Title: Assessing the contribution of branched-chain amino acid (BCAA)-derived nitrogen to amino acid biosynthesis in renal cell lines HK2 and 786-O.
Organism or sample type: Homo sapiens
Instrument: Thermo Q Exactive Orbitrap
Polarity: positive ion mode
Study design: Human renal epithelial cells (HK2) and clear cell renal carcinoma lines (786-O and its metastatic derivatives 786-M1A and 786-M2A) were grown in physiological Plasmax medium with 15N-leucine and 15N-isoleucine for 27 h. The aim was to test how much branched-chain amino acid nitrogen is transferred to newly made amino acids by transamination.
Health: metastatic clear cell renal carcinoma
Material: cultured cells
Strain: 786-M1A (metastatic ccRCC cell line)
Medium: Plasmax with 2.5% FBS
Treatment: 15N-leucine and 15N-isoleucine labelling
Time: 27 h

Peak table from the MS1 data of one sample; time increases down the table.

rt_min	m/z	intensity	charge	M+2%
14.08	422.034	2.3e5	-	-
14.08	661.358	1.9e5	-	-
14.08	158.096	1.2e5	-	-
14.10	98.984	7.9e5	-	-
14.10	712.861	1.8e5	-	-
14.10	661.435	1.6e5	-	-
14.10	164.128	1.1e5	-	-
14.10	428.035	9.9e4	-	-
14.10	111.044	9.8e4	-	-
14.12	716.053	7.4e5	-	-
14.12	714.556	3.3e5	-	-
14.12	212.083	1.8e5	-	-
14.12	92.070	1.2e5	-	-
14.12	237.169	9.5e4	-	-
14.14	706.079	1.4e5	-	-
14.14	350.325	1.2e5	-	-
14.14	526.429	1.1e5	-	-
14.14	348.069	8.9e4	-	-
14.14	129.102	8.6e4	-	-
14.16	98.984	8.9e5	-	-
14.16	156.076	8.4e5	-	-
14.16	247.093	6.1e5	-	-
14.16	130.050	5.9e5	-	-
14.16	118.086	4.6e5	-	-
14.16	147.076	4.3e5	-	-
14.16	104.107	3.5e5	-	-
14.16	243.157	3.5e5	-	-
14.16	320.242	3.0e5	-	-
14.16	114.066	2.9e5	-	-
14.16	248.090	2.2e5	-	-
14.16	661.203	2.1e5	-	-
14.16	127.086	1.8e5	-	-
14.16	157.097	1.5e5	-	-
14.16	134.081	1.4e5	-	-
14.16	270.147	1.3e5	-	-
14.16	131.117	1.2e5	-	-
14.16	257.148	1.2e5	-	-
14.16	166.097	1.1e5	-	-
14.16	150.026	1.1e5	-	-
14.16	354.284	1.0e5	-	-
14.16	166.045	1.0e5	-	-
14.16	129.065	9.7e4	-	-
14.16	210.169	9.6e4	-	-
14.16	432.067	8.5e4	-	-
14.16	201.159	8.4e4	-	-
14.16	256.174	8.4e4	-	-
14.18	660.971	2.4e5	-	-
14.18	405.198	1.1e5	-	-
14.18	115.075	1.1e5	-	-
14.18	143.081	8.4e4	-	-
14.21	297.915	8.8e4	-	-
14.23	706.791	1.6e5	-	-
14.25	319.897	1.2e5	-	-
14.25	220.169	1.1e5	-	-
14.25	304.211	8.4e4	-	-
14.27	716.638	1.2e5	-	-
14.30	137.059	1.0e6	-	-
14.30	115.086	8.0e5	-	-
14.30	203.006	8.5e4	-	-
14.32	255.097	4.6e5	-	-
14.32	134.094	3.3e5	-	-
14.34	714.806	1.4e5	-	-
14.34	260.010	1.3e5	-	-
14.34	117.067	1.3e5	-	-
14.34	714.971	1.2e5	-	-
14.34	186.123	9.6e4	-	-
14.34	380.336	9.0e4	-	-
14.34	341.879	8.9e4	-	-
14.36	617.820	1.4e5	-	-
14.36	300.201	1.2e5	-	-
14.36	148.096	1.0e5	-	-
14.36	165.113	1.0e5	-	-
14.36	344.226	9.7e4	-	-
14.36	706.649	9.3e4	-	-
14.40	158.081	1.6e5	-	-
14.42	189.134	2.0e5	-	-
14.42	622.315	1.7e5	-	-
14.47	483.990	3.4e5	-	-
14.47	217.949	2.0e5	-	-
14.47	139.050	1.7e5	-	-
14.47	248.090	1.5e5	-	-
14.47	570.455	1.2e5	-	-
14.47	147.076	1.0e5	-	-
14.47	619.319	9.0e4	-	-
14.47	712.930	8.8e4	-	-
14.47	137.055	8.6e4	-	-
14.49	621.566	1.5e5	-	-
14.49	712.292	1.1e5	-	-
14.49	712.219	1.0e5	-	-
14.51	164.929	3.4e5	-	-
14.51	714.638	1.2e5	-	-
14.51	233.149	1.0e5	-	-
14.51	706.080	8.8e4	-	-
14.53	175.144	2.8e5	-	-
14.56	205.085	9.3e4	-	-
14.58	215.023	1.1e5	-	-
14.58	145.097	1.1e5	-	-
14.58	197.153	9.2e4	-	-
14.62	112.050	6.1e5	-	-
14.62	138.055	9.6e4	-	-
14.62	131.106	8.9e4	-	-
14.64	220.177	1.3e5	-	-
14.64	158.117	1.1e5	-	-
14.64	160.096	1.0e5	-	-
14.66	304.065	2.9e5	-	-
14.66	713.073	1.1e5	-	-
14.68	344.057	7.7e5	-	-
14.68	323.072	6.0e5	1	-
14.68	216.066	5.9e5	-	-
14.68	212.104	2.0e5	-	-
14.68	151.032	1.8e5	-	-
14.68	275.103	1.7e5	-	-
14.68	555.144	1.6e5	-	-
14.68	242.157	1.3e5	-	-
14.68	177.112	1.1e5	-	-
14.68	128.107	1.1e5	-	-
14.68	260.185	9.5e4	-	-
14.68	168.122	9.4e4	-	-
14.68	144.065	9.0e4	-	-
14.68	276.070	9.0e4	-	-
14.71	618.197	1.5e5	-	-
14.71	345.054	1.2e5	-	-
14.77	139.050	1.4e5	-	-
14.77	153.090	8.6e4	-	-
14.79	216.631	2.3e5	-	-
14.79	621.191	1.3e5	-	-
14.83	275.207	1.8e5	-	-
14.83	714.805	1.1e5	-	-
14.86	188.175	3.8e5	-	-
14.86	621.690	1.8e5	2	-
14.86	739.568	1.1e5	-	-
14.86	619.319	1.0e5	-	-
14.90	711.359	1.0e5	-	-
14.90	705.936	8.5e4	-	-
14.92	139.050	1.6e5	-	-
14.94	207.158	1.5e5	-	-
14.96	212.063	9.2e4	-	-
14.96	162.075	8.8e4	-	-
14.96	221.138	8.6e4	-	-
15.01	428.035	1.7e5	-	-
15.01	487.212	1.2e5	-	-
15.01	131.106	8.5e4	-	-
15.05	155.106	1.2e5	-	-
15.05	124.041	1.2e5	-	-
15.07	190.957	8.4e4	-	-
15.09	103.086	9.0e4	-	-
15.09	706.080	9.0e4	-	-
15.09	261.191	8.5e4	-	-
15.11	132.076	7.0e5	-	-
15.11	162.112	3.4e5	-	-
15.11	523.996	1.8e5	-	-
15.14	98.984	8.6e5	-	-
15.14	400.243	1.4e5	-	-
15.16	706.935	9.8e4	-	-
15.18	622.190	1.2e5	-	-
15.20	128.070	4.9e5	-	-
15.20	84.080	3.7e5	-	-
15.20	169.094	2.8e5	-	-
15.20	99.091	1.2e5	-	-
15.22	283.164	1.3e5	-	-
15.24	358.199	4.3e5	1	-
15.24	129.102	2.7e5	-	-
15.24	160.180	2.5e5	-	-
15.24	198.112	1.1e5	-	-
15.24	188.211	9.8e4	-	-
15.26	214.098	2.5e5	-	-
15.26	212.084	2.3e5	-	-
15.26	203.222	2.2e5	-	-
15.26	193.133	1.2e5	-	-
15.26	621.567	1.1e5	-	-
15.29	262.143	1.5e5	-	-
15.31	167.012	9.2e4	-	-
15.33	154.086	1.1e5	-	-
15.33	125.090	1.0e5	-	-
15.33	188.091	8.7e4	-	-
15.33	709.645	8.7e4	-	-
15.33	179.127	8.7e4	-	-
15.35	277.198	2.1e5	-	-
15.35	129.127	1.4e5	-	-
15.37	279.158	5.6e5	-	-
15.39	155.117	1.1e5	-	-
15.39	170.139	9.2e4	-	-
15.41	617.821	1.7e5	-	-
15.41	166.064	1.4e5	-	-
15.41	621.940	8.8e4	-	-
15.44	143.010	9.8e4	-	-
15.44	173.091	9.2e4	-	-
15.46	239.931	1.6e5	-	-
15.50	238.897	1.7e5	-	-
15.50	621.815	1.2e5	-	-
15.50	111.055	1.1e5	-	-
15.52	132.076	7.8e5	-	-
15.52	162.112	3.4e5	-	-
15.52	158.165	1.4e5	-	-
15.52	146.081	1.1e5	-	-
15.52	130.049	9.7e4	-	-
15.55	715.719	1.1e5	-	-
15.57	706.792	1.3e5	-	-
15.59	159.065	1.5e5	-	-
15.59	706.935	1.3e5	-	-
